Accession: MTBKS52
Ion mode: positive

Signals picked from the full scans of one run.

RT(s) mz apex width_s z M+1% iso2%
901 612.536 1.1e1 5 - - -
902 580.603 2.8e1 5 - - -
902 496.496 2.0e1 5 - - -
902 609.643 1.5e1 9 - - -
902 452.417 1.2e1 5 - - -
902 600.564 1.1e1 4 - - -
902 207.022 9.6e0 5 - - -
902 485.298 3.4e1 8 - - -
902 449.277 2.7e1 11 - - -
902 146.983 2.2e1 6 - - -
902 540.207 1.1e1 6 - - -
903 101.511 2.6e1 12 - - -
903 137.972 1.8e1 5 - - -
903 157.001 1.6e1 5 - - -
903 547.504 1.3e1 6 - - -
903 338.355 2.5e1 4 - - -
903 572.518 1.9e1 10 - - -
903 630.614 1.3e1 4 - - -
903 659.628 1.0e1 4 - - -
904 508.499 3.4e1 7 - - -
904 146.987 2.0e1 4 - - -
904 644.622 1.5e1 5 - - -
904 110.021 2.4e1 9 - - -
904 546.512 1.8e1 5 - - -
904 619.602 1.4e1 10 - - -
904 652.669 1.3e1 3 - - -
904 182.199 1.1e1 5 - - -
905 245.889 5.0e1 6 - - -
905 604.607 2.3e1 5 - - -
905 660.653 1.7e1 4 - - -
905 113.971 1.5e1 6 - - -
905 495.485 1.3e1 5 - - -
905 124.975 1.0e1 3 - - -
905 284.926 5.0e1 8 - - -
905 542.217 2.1e1 4 - - -
905 622.628 2.0e1 6 - - -
905 103.964 1.4e1 3 - - -
905 558.539 1.3e1 5 - - -
906 114.019 2.4e1 6 - - -
906 100.962 1.8e1 4 - - -
906 682.175 1.2e1 5 - - -
906 512.522 2.9e1 4 - - -
906 576.554 2.8e1 7 - - -
906 532.500 2.6e1 7 - - -
906 302.990 2.5e1 4 - - -
906 453.796 2.5e1 12 - - -
906 539.217 2.1e1 6 - - -
906 102.095 9.1e0 6 - - -
907 510.520 3.5e1 4 - - -
907 138.988 3.3e1 7 - - -
907 548.538 3.1e1 6 - - -
907 547.527 1.5e1 5 - - -
907 649.667 1.2e1 5 - - -
907 591.561 1.1e1 5 - - -
907 115.970 5.3e1 36 - - -
907 101.514 3.7e1 7 - - -
907 314.289 3.6e1 6 - - -
907 550.538 2.8e1 2 - - -
907 662.666 1.7e1 7 - - -
907 603.593 1.2e1 4 - - -
907 282.924 1.1e1 6 - - -
908 101.015 3.5e1 3 - - -
908 285.922 1.5e1 5 - - -
908 928.272 1.2e1 4 - - -
908 485.294 2.2e1 7 - - -
908 650.679 1.5e1 5 - - -
908 113.521 1.0e1 2 - - -
909 541.219 5.6e1 11 - - -
909 522.516 3.6e1 5 - - -
909 578.589 2.6e1 5 - - -
909 634.640 2.5e1 4 - - -
909 482.473 2.4e1 6 - - -
909 256.923 2.8e1 6 - - -
909 509.500 2.2e1 7 - - -
909 506.485 2.0e1 7 - - -
909 244.901 2.0e1 5 - - -
909 606.621 1.8e1 5 - - -
909 639.154 1.3e1 7 - - -
910 186.989 5.2e1 41 - - -
910 245.891 4.6e1 6 - - -
910 596.617 2.7e1 7 - - -
910 927.267 1.8e1 12 - - -
910 600.569 1.8e1 7 - - -
910 109.527 9.1e0 5 - - -
910 607.612 2.2e1 6 - - -
910 526.547 2.1e1 7 - - -
910 600.554 1.6e1 8 - - -
910 381.214 1.6e1 6 - - -
911 103.960 2.1e1 4 - - -
911 136.025 1.3e1 8 - - -
911 452.424 1.0e1 6 - - -
911 541.226 4.9e1 6 - - -
911 101.512 4.3e1 12 - - -
911 338.350 3.8e1 7 - - -
911 526.536 3.2e1 6 - - -
911 534.517 2.8e1 3 - - -
911 581.600 1.7e1 9 - - -
911 140.962 1.6e1 5 - - -
911 586.533 1.4e1 5 - - -
911 111.284 1.1e1 5 - - -
912 165.998 3.9e1 15 - - -
912 536.527 3.7e1 7 - - -
912 508.499 3.1e1 6 - - -
912 620.630 2.9e1 4 - - -
912 646.633 2.1e1 2 - - -
912 535.525 1.8e1 12 - - -
912 137.978 1.5e1 5 - - -
912 149.026 1.2e1 6 - - -
912 589.558 1.2e1 4 - - -
912 550.540 3.3e1 5 - - -
912 467.285 2.7e1 4 - - -
912 470.486 1.7e1 3 - - -
912 113.974 1.6e1 6 - - -
913 144.990 5.6e1 18 - - -
913 580.584 2.7e1 2 - - -
913 554.567 2.5e1 4 - - -
913 592.576 2.5e1 4 - - -
913 568.579 2.4e1 6 - - -
913 609.633 1.7e1 4 - - -
913 631.604 1.5e1 7 - - -
913 167.993 1.4e1 12 - - -
913 530.486 9.9e0 6 - - -
913 145.963 4.9e1 24 - - -
913 591.266 2.8e1 3 - - -
913 624.645 2.4e1 3 - - -
913 286.911 2.1e1 3 - - -
914 138.984 4.1e1 14 - - -
914 622.636 3.1e1 5 - - -
914 520.494 2.7e1 8 - - -
914 272.894 9.1e0 4 - - -
914 109.522 8.1e0 4 - - -
914 308.298 2.5e1 3 - - -
914 313.913 1.9e1 5 - - -
914 102.508 1.4e1 5 - - -
914 224.996 1.4e1 7 - - -
915 524.524 3.9e1 6 - - -
915 634.651 3.7e1 4 - - -
915 541.216 3.3e1 6 - - -
915 620.617 3.1e1 13 - - -
915 564.564 3.8e1 4 - - -
915 591.573 1.7e1 7 - - -
915 625.660 1.3e1 6 - - -
915 714.686 9.1e0 3 - - -
915 215.896 8.1e0 6 - - -
915 682.153 8.1e0 5 - - -
916 338.357 3.0e1 6 - - -
916 644.613 1.9e1 8 - - -
916 172.995 1.1e1 5 - - -
916 481.457 9.6e0 6 - - -
916 534.508 3.5e1 7 - - -
916 393.218 2.2e1 4 - - -
916 467.294 1.8e1 7 - - -
916 674.676 1.7e1 5 - - -
916 124.964 1.3e1 5 - - -
916 718.746 1.3e1 4 - - -
917 592.599 3.3e1 6 - - -
917 589.252 2.4e1 4 - - -
917 605.583 2.1e1 4 - - -
917 284.921 4.8e1 4 - - -
917 506.482 2.3e1 4 - - -
917 450.406 1.2e1 7 - - -
917 337.280 1.2e1 4 - - -
917 207.020 1.2e1 3 - - -
918 522.513 3.8e1 9 - - -
918 582.212 3.3e1 3 - - -
918 101.015 3.3e1 14 - - -
918 508.493 2.7e1 4 - - -
918 114.021 2.4e1 7 - - -
918 612.634 1.4e1 3 - - -
918 245.891 4.3e1 7 - - -
918 371.114 3.8e1 4 - - -
918 559.146 3.5e1 4 - - -
918 634.635 3.3e1 5 - - -
918 551.549 2.7e1 11 - - -
918 574.548 2.7e1 9 - - -
918 113.971 1.5e1 8 - - -
918 505.270 1.2e1 4 - - -
918 113.515 1.1e1 6 - - -
919 524.527 5.2e1 20 - - -
919 562.540 4.7e1 4 - - -
919 638.664 2.7e1 3 - - -
919 558.510 2.4e1 3 - - -
919 588.573 2.4e1 5 - - -
919 560.149 2.3e1 3 - - -
919 568.208 2.0e1 5 - - -
919 456.470 1.7e1 4 - - -
919 607.604 1.5e1 7 - - -
919 124.974 1.0e1 8 - - -
919 589.579 1.9e1 4 - - -
919 183.977 1.5e1 4 - - -
919 509.502 1.4e1 4 - - -
919 533.485 8.1e0 4 - - -
920 632.623 3.5e1 5 - - -
920 610.617 2.9e1 7 - - -
920 585.530 1.1e1 4 - - -
920 149.028 1.0e1 5 - - -
920 563.552 2.1e1 3 - - -
920 494.480 2.0e1 4 - - -
920 102.098 1.6e1 8 - - -
920 647.622 1.5e1 5 - - -
